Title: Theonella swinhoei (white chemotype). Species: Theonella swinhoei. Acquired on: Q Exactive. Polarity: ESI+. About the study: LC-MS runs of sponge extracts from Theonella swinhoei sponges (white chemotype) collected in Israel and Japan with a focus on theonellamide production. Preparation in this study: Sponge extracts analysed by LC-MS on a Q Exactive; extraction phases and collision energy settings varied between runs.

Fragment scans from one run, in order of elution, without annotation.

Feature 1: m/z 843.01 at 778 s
strong (>30%): 183.138 223.169 823.002 823.501
medium (5-30%): 123.080 155.106 230.095 263.200 267.231 800.504 812.990 813.996 819.012 819.501 820.003 820.530 821.998 822.496

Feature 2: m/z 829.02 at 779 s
strong (>30%): 183.138 223.169
medium (5-30%): 123.080 147.117 155.106 161.132 165.127 184.141 224.172 263.200 267.232 289.215 373.273 405.299 421.751 430.757 441.321 582.320

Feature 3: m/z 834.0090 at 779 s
strong (>30%): 183.138 223.169 230.095 263.200 267.231 814.508 824.997 825.506 826.007 834.003
medium (5-30%): 121.101 123.080 186.106 809.490 815.005 815.501 815.999 816.502

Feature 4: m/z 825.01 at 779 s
strong (>30%): 183.137 223.169 263.199 815.994 816.501
medium (5-30%): 123.080 149.132 155.107 267.232 631.858 673.883 793.998 800.492 806.487 806.994 808.995 815.486 817.495

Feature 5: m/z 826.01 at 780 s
strong (>30%): 183.138 223.169 263.200
medium (5-30%): 123.080 147.117 149.132 161.132 165.127 261.184 267.231 373.270 405.300 441.322 457.329 475.340 815.485 816.000 816.495

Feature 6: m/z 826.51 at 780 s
strong (>30%): 183.138 223.169
medium (5-30%): 123.080 147.116 149.132 155.106 165.127 191.142 215.164 261.184 263.200 267.232 339.252 373.273 405.298 441.320 457.329 475.340

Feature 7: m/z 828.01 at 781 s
strong (>30%): 183.138 223.169
medium (5-30%): 123.080 139.112 147.116 155.106 184.141 215.162 224.172 261.184 263.200 267.231 405.299 430.758 441.321 475.339 582.326 626.308

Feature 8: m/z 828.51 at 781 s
strong (>30%): 183.138 223.169 263.200
medium (5-30%): 123.080 147.117 155.106 165.127 184.141 215.162 224.172 261.185 267.231 405.299 421.751 441.322 475.341 582.320 626.311

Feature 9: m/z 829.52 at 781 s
strong (>30%): 183.138 223.169 263.199
medium (5-30%): 123.080 147.117 155.106 165.127 184.141 215.162 224.172 267.231 373.272 405.299 431.258 441.320 475.342 582.318 626.310

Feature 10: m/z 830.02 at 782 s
strong (>30%): 183.138 223.169
medium (5-30%): 123.080 155.106 184.141 215.164 224.171 263.201 267.231 307.226 373.274 405.300 422.254 430.755 431.259 441.321 582.318 626.309

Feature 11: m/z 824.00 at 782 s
strong (>30%): 183.138 223.169 263.200 267.231 815.990
medium (5-30%): 123.080 147.116 782.477 790.975 791.478 791.981 800.483 801.490 806.991 807.489 807.989 816.497 817.000

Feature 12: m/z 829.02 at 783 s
strong (>30%): 183.138 223.169 263.200
medium (5-30%): 123.080 147.117 149.132 155.106 215.163 224.173 267.232 373.274 405.299 421.752 423.311 430.755 441.321 582.322 626.309

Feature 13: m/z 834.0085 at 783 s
strong (>30%): 123.080 183.137 223.169 230.095 263.200 267.231 814.000
medium (5-30%): 147.116 149.132 155.106 184.141 186.106 224.172 812.991 816.502 825.500 832.460 834.003

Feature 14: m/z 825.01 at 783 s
strong (>30%): 183.138 223.169 263.200 267.231 815.986 816.495 817.003 825.000
medium (5-30%): 123.080 139.111 149.132 631.854 774.969 790.980 791.480 791.971 807.494 807.997

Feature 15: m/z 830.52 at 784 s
strong (>30%): 183.138 223.168
medium (5-30%): 123.080 135.117 155.106 161.132 184.141 224.172 263.200 267.231 373.274 421.756 430.757 431.260 441.322 582.319 626.308 809.990

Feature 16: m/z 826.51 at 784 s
strong (>30%): 183.138 223.169 441.319
medium (5-30%): 123.080 147.116 155.106 165.127 215.164 251.200 261.184 263.200 267.231 307.227 373.274 405.299 425.306 457.331 475.340

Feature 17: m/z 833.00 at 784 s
strong (>30%): 123.080 183.138 223.169 230.095 263.200 267.231 831.453
medium (5-30%): 121.101 133.101 147.116 149.132 155.106 186.105 271.204 790.974 816.517 824.993 825.496

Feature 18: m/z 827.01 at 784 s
strong (>30%): 183.138 223.169
medium (5-30%): 123.080 149.132 165.127 215.162 224.172 251.200 261.184 263.200 267.231 373.273 405.298 421.753 430.754 441.319 582.318 626.308

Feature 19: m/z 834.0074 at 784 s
strong (>30%): 123.080 183.137 186.106 223.169 230.095 263.200 267.231 813.994 814.504 814.998
medium (5-30%): 135.117 147.116 149.132 191.142 815.505 816.008 824.991 825.494

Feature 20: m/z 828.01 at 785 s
strong (>30%): 183.138 223.169
medium (5-30%): 123.080 155.106 215.163 224.173 251.200 261.184 263.200 267.231 289.216 307.226 405.299 430.754 441.320 457.332 582.323 626.310

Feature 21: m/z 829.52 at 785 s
strong (>30%): 183.138 223.169 263.200
medium (5-30%): 123.080 147.116 149.132 155.106 191.143 215.164 224.172 261.185 267.231 405.301 421.753 430.757 441.322 582.320 626.309

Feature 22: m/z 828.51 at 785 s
strong (>30%): 183.138 223.169 263.200
medium (5-30%): 123.080 147.116 155.107 184.141 215.164 224.172 267.231 289.215 373.273 405.299 421.751 430.757 441.323 582.324 626.310

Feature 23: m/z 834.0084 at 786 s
strong (>30%): 123.080 183.137 223.168 230.096 263.200
medium (5-30%): 135.116 147.116 149.132 155.107 161.132 175.148 186.105 191.143 267.231 814.497 815.004 826.008 834.005

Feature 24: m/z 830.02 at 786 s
strong (>30%): 183.138 223.169
medium (5-30%): 123.080 147.116 155.106 175.147 184.141 215.164 224.172 263.200 267.231 373.274 405.300 421.749 430.756 441.322 582.320 626.309

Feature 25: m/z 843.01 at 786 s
strong (>30%): 183.138 223.169 230.095 263.199 267.231 813.995 819.511 822.502 823.001
medium (5-30%): 123.080 147.117 163.111 186.106 224.171 405.297 468.214 821.997 823.500

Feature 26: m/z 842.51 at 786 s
strong (>30%): 183.138 223.169 263.200 818.502 819.015 819.514
medium (5-30%): 123.080 147.117 149.132 155.106 161.132 230.096 267.232 821.997 822.494 823.004 833.502 842.501

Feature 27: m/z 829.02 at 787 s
strong (>30%): 183.138 223.169
medium (5-30%): 123.080 147.117 155.106 184.141 191.142 224.172 263.201 267.231 289.215 405.301 421.752 430.758 431.258 441.320 582.323 626.312

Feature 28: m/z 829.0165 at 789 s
strong (>30%): 183.137 223.169 263.201
medium (5-30%): 121.101 123.080 147.116 149.132 155.106 165.127 224.172 267.231 373.273 421.752 430.757 431.258 582.320 626.309 808.998

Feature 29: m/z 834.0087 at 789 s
strong (>30%): 123.080 183.138 223.169 230.095 263.200 267.231 813.993
medium (5-30%): 125.096 147.116 163.111 186.106 224.172 264.203 812.989 814.505 824.992 826.002 833.997

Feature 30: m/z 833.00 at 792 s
strong (>30%): 183.138 223.169 230.096 263.200 825.001 831.440
medium (5-30%): 123.080 147.116 155.106 159.117 267.232 783.976 810.513 813.003 824.008 824.494 825.507 832.998
